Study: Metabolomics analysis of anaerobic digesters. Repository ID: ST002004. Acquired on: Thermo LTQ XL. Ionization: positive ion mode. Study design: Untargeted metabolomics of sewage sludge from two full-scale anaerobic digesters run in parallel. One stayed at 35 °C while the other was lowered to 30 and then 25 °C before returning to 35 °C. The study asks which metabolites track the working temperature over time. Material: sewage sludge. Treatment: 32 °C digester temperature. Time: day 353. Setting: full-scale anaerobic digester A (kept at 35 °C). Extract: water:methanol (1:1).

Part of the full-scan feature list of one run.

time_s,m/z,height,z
458,118.086,1.6e4,-
458,262.201,1.4e4,-
458,197.164,1.1e4,-
458,95.060,8.3e3,-
459,64.015,3.8e5,-
459,123.091,3.6e5,-
459,737.564,1.3e5,-
459,155.154,3.4e4,-
459,343.295,9.7e3,-
460,289.096,3.2e4,-
460,124.086,1.1e4,-
460,260.221,9.8e3,-
460,668.406,9.1e3,-
460,331.172,9.1e3,-
460,391.284,8.5e3,-
461,717.365,1.4e4,-
461,380.253,1.1e4,-
461,370.331,7.8e3,-
461,566.461,9.3e3,-
462,696.437,2.6e4,-
462,318.181,1.2e4,-
462,56.049,9.1e3,-
463,60.044,3.3e5,-
463,64.015,3.1e5,-
463,378.321,9.1e3,-
463,289.113,8.5e3,-
465,161.107,4.8e4,-
465,144.080,4.0e4,-
465,81.987,1.6e4,-
465,382.028,1.1e4,-
466,246.206,1.5e5,-
466,379.248,2.9e4,-
466,146.094,1.8e4,-
466,178.133,1.2e4,-
467,60.044,4.0e5,-
467,165.109,1.3e5,-
467,198.185,3.0e4,-
467,384.358,1.7e4,-
467,479.275,1.5e4,-
467,288.117,1.3e4,-
467,290.268,1.2e4,-
467,274.237,1.1e4,-
467,316.738,9.1e3,-
468,74.096,8.2e4,-
468,370.179,1.8e4,-
468,178.125,1.5e4,-
468,740.464,1.4e4,-
468,111.091,1.3e4,-
468,232.190,1.1e4,-
468,400.177,9.0e3,-
468,610.487,7.9e3,-
469,344.254,3.3e4,1
469,286.108,1.8e4,-
469,164.098,8.7e3,-
469,114.091,2.0e4,-
469,389.713,1.7e4,-
469,370.735,1.4e4,-
469,83.060,1.1e4,-
470,60.044,3.8e5,-
470,281.116,1.1e4,-
470,379.750,9.7e3,-
470,166.114,9.1e3,-
471,346.739,1.7e4,-
471,338.752,1.5e4,-
471,325.072,1.4e4,-
472,356.351,9.2e3,-
472,225.134,7.8e3,-
473,81.987,1.5e4,-
474,286.107,1.6e4,-
474,358.367,8.2e3,-
475,265.154,2.5e4,-
475,411.321,9.6e3,-
475,146.980,9.3e3,-
476,192.141,3.0e4,-
476,411.726,2.0e4,2
476,360.765,1.3e4,2
477,60.044,3.8e5,-
477,401.261,4.0e4,2
477,263.142,3.3e4,-
477,368.752,3.0e4,2
477,81.044,1.0e4,-
477,165.116,8.8e3,-
478,64.015,3.4e5,-
478,500.379,1.0e4,-
478,392.748,8.3e3,-
478,117.113,1.3e4,-
478,204.995,8.9e3,-
479,390.765,3.0e4,2
479,180.138,1.2e4,-
479,95.060,1.1e4,-
479,391.284,9.3e3,-
479,459.350,9.0e3,-
480,380.300,3.8e4,2
480,382.778,1.3e4,-
480,507.328,1.1e4,-
480,267.171,1.1e4,-
480,371.785,8.3e3,-
481,64.015,3.8e5,-
481,423.777,2.1e4,-
481,146.094,1.1e4,-
481,482.404,8.3e3,-
482,472.316,1.3e5,2
482,192.141,2.9e4,-
482,268.103,1.6e4,-
482,267.133,1.4e4,-
482,491.298,1.0e4,-
482,60.057,8.3e3,-
483,453.343,1.9e5,2
483,475.324,3.2e4,2
483,433.739,2.3e4,2
483,483.311,1.9e4,2
483,325.072,1.5e4,-
483,112.896,1.4e4,-
483,387.246,9.3e3,-
484,464.333,1.8e4,2
484,81.987,1.6e4,-
485,423.274,4.9e4,-
485,286.122,1.2e4,-
485,95.060,1.2e4,-
485,404.790,1.2e4,-
486,412.778,2.7e4,2
486,402.313,2.6e4,2
486,295.165,2.4e4,-
486,109.076,2.1e4,-
487,138.091,4.7e4,-
487,366.202,1.6e4,-
487,100.112,1.3e4,-
487,101.073,1.1e4,-
487,473.322,1.1e4,-
487,409.761,8.8e3,-
487,164.114,3.8e4,-
487,102.074,3.3e4,-
487,166.112,1.1e4,-
487,456.254,9.6e3,-
487,124.088,8.1e3,-
488,60.044,3.1e5,-
488,434.790,3.0e4,2
488,426.804,1.3e4,-
488,107.055,1.1e4,-
489,424.327,2.7e4,2
489,409.259,1.9e4,-
489,268.102,1.4e4,-
489,114.091,1.2e4,-
489,309.180,1.2e4,-
490,109.076,1.9e4,-
490,177.102,9.3e3,-
490,222.005,7.9e3,-
491,164.107,5.5e4,-
491,316.222,2.2e4,-
491,286.106,1.9e4,-
491,112.896,1.1e4,-
491,415.291,9.8e3,-
492,445.287,4.1e4,2
492,192.141,3.9e4,-
492,202.180,3.4e4,-
492,455.752,1.8e4,-
492,346.233,1.6e4,-
492,249.126,1.5e4,-
492,419.724,9.5e3,-
493,212.086,1.3e4,-
493,146.980,1.1e4,-
494,165.109,1.7e5,-
494,446.339,3.0e4,-
494,456.804,2.7e4,2
494,101.073,1.4e4,-
494,448.817,1.4e4,-
494,463.822,1.3e4,-
494,458.297,1.1e4,-
494,422.267,9.9e3,-
495,431.773,1.1e4,-
495,335.037,8.0e3,-
495,60.044,3.8e5,-
495,237.123,3.5e4,-
495,467.300,3.1e4,-
495,268.103,2.2e4,-
495,419.276,2.1e4,-
495,286.108,2.1e4,-
495,330.238,2.0e4,-
495,164.171,1.2e4,-
495,376.321,1.1e4,-
495,164.099,9.6e3,-
495,411.321,9.6e3,-
495,355.023,8.7e3,-
495,73.076,7.8e3,-
495,449.796,7.6e3,-
496,478.817,2.2e4,2
496,454.346,8.3e3,-
496,166.116,8.0e3,-
497,370.998,1.8e4,-
497,263.178,8.9e3,-
498,333.042,9.9e4,-
498,468.352,2.5e4,2
498,477.765,2.2e4,2
498,178.122,1.7e4,-
498,470.830,9.0e3,-
499,165.109,1.8e5,-
499,467.801,2.1e4,-
499,286.123,1.0e4,-
499,488.230,9.4e3,-
499,493.821,9.4e3,-
499,485.835,8.8e3,-
499,87.091,8.1e3,-
499,195.122,7.6e3,-
500,431.272,2.7e4,-
500,483.358,9.9e3,-
500,289.113,8.1e3,-
501,60.044,3.3e5,-
501,164.107,5.7e4,-
501,490.365,2.6e4,2
501,334.045,1.3e4,-
501,199.180,9.7e3,-
501,372.347,8.4e3,-
501,350.207,8.1e3,-
502,332.218,2.4e4,-
502,150.094,8.7e3,-
503,231.170,3.8e5,1
503,120.966,4.5e4,-
503,286.120,2.0e4,-
503,253.085,1.6e4,-
503,649.414,1.2e4,-
503,685.487,1.2e4,-
504,350.068,5.1e4,-
504,235.074,4.3e4,-
504,267.134,1.1e4,-
504,444.279,8.6e3,-
504,515.835,8.0e3,-
504,489.313,4.2e4,2
504,500.829,2.1e4,2
504,499.778,2.0e4,2
504,512.378,1.8e4,2
504,326.066,1.5e4,-
504,463.749,1.3e4,-
504,164.079,1.3e4,-
504,510.243,9.5e3,-
504,164.120,8.7e3,-
505,165.109,1.8e5,1
505,117.113,2.8e4,-
505,453.285,2.3e4,-
505,268.099,1.6e4,-
505,309.098,1.3e4,-
505,330.264,1.3e4,-
505,146.099,1.0e4,-
505,194.628,7.9e3,-
506,107.055,9.1e3,-
506,97.076,8.8e3,-
507,205.097,2.8e4,-
507,522.843,2.4e4,-
507,126.127,8.0e3,-
508,359.228,9.6e3,-
510,534.390,1.8e4,2
510,453.786,1.1e4,-
510,104.107,8.8e3,-
510,401.275,8.2e3,-
511,123.089,2.1e4,-
511,286.120,2.0e4,-
511,475.297,1.7e4,-
511,114.091,1.4e4,-
511,242.087,1.0e4,-
511,98.975,1.0e4,-
511,310.092,9.1e3,-
511,486.264,8.3e3,-
512,60.044,3.7e5,-
512,287.116,1.3e5,-
512,178.125,2.3e4,-
512,544.856,1.5e4,2
512,314.279,1.4e4,-
512,435.250,1.3e4,-
512,261.130,7.7e3,-
513,268.097,2.6e4,-
513,521.791,1.7e4,-
513,146.093,1.7e4,-
513,123.095,1.2e4,-
513,105.042,1.2e4,-
513,281.149,7.8e3,-
513,511.326,3.1e4,2
513,507.775,1.2e4,-
513,83.060,1.1e4,-
514,166.086,2.4e5,1
514,533.339,2.6e4,-
514,288.118,1.4e4,-
514,475.800,1.0e4,-
515,79.989,4.1e5,-
515,59.059,1.7e4,-
515,336.191,1.3e4,-
515,120.080,1.1e4,-
515,485.763,1.1e4,-
515,286.128,9.6e3,-
515,488.305,8.3e3,-
515,163.132,8.3e3,-
515,345.170,7.9e3,-
516,302.207,3.8e4,-
516,543.804,1.8e4,-
516,556.404,1.6e4,-
516,566.868,1.2e4,2
516,522.292,1.0e4,-
516,164.140,1.0e4,-
516,107.055,9.8e3,-
516,554.269,9.2e3,-
517,153.089,3.8e4,-
517,348.289,1.7e4,-
517,269.100,9.0e3,-
518,497.311,1.8e4,2
518,229.154,1.3e4,-
518,59.053,1.0e4,-
518,59.066,8.9e3,-
520,207.159,1.1e4,-
520,223.107,1.0e4,-
521,288.116,1.4e4,-
521,578.417,1.0e4,-
521,240.999,8.4e3,-
522,510.318,1.0e4,-
522,130.097,1.0e4,-
522,382.028,9.5e3,-
523,555.352,2.4e4,2
523,143.048,1.6e4,-
524,60.044,3.6e5,-
524,126.021,3.8e4,-
524,519.324,1.4e4,-
524,588.330,8.9e3,-
525,286.107,2.0e4,-
525,153.032,1.9e4,-
526,140.001,1.2e5,-
526,316.223,3.2e4,-
526,507.328,9.1e3,-
527,318.202,2.4e4,-
527,107.055,8.9e3,-
528,565.818,1.5e4,-
529,217.154,7.7e4,-
529,268.101,1.7e4,-
530,587.831,1.6e4,-
530,541.336,1.2e4,-
530,60.057,9.9e3,-
531,81.987,2.7e4,-
531,60.055,2.3e4,-
531,130.108,1.5e4,-
531,345.213,1.3e4,-
531,577.365,2.7e4,2
531,286.107,2.0e4,-
531,286.105,1.8e4,-
531,463.302,1.8e4,-
531,241.049,1.4e4,-
531,529.788,1.1e4,-
531,212.086,1.1e4,-
531,546.399,8.2e3,-
532,86.096,5.5e4,-
532,373.244,1.7e4,-
533,165.109,7.4e4,1
533,129.102,9.4e3,-
533,294.144,9.0e3,-
534,286.120,2.8e4,-
534,158.985,8.3e3,-
535,237.123,1.4e4,-
535,98.918,9.2e3,-
536,207.159,8.5e3,-
537,81.987,2.8e4,-
537,178.125,2.4e4,-
537,359.228,1.3e4,-
537,124.095,1.0e4,-
538,309.098,1.3e4,-
538,391.283,9.7e3,-
538,254.157,7.9e3,-
539,96.921,2.0e4,-
539,266.157,1.5e4,-
539,253.118,1.4e4,-
539,288.191,1.3e4,-
539,279.159,1.5e4,-
540,599.378,2.2e4,2
540,455.347,2.0e4,-
540,585.363,1.2e4,-
540,621.895,1.2e4,-
540,610.345,9.1e3,-
540,104.106,8.8e3,-
540,215.139,8.3e3,-
541,60.044,3.3e5,-
541,302.207,3.4e4,-
541,584.279,1.1e4,-
541,195.043,8.3e3,-
542,233.149,1.3e5,1
542,112.895,1.6e4,-
542,139.050,9.6e3,-
542,146.094,9.2e3,-
543,117.113,8.5e4,-
543,163.968,1.3e4,-
543,98.975,1.0e4,-
543,60.349,9.0e3,-
543,620.307,8.0e3,-
544,621.393,1.9e4,-
544,609.844,1.4e4,-
544,114.091,1.2e4,-
545,631.857,1.4e4,-
545,563.351,1.0e4,-
546,181.028,1.6e5,1
546,286.106,2.5e4,-
546,155.087,2.0e4,-
546,80.993,1.0e4,-
546,204.015,9.9e3,-
546,275.110,8.2e3,-
547,59.047,9.9e3,-
547,195.043,8.2e3,-
547,595.827,7.8e3,-
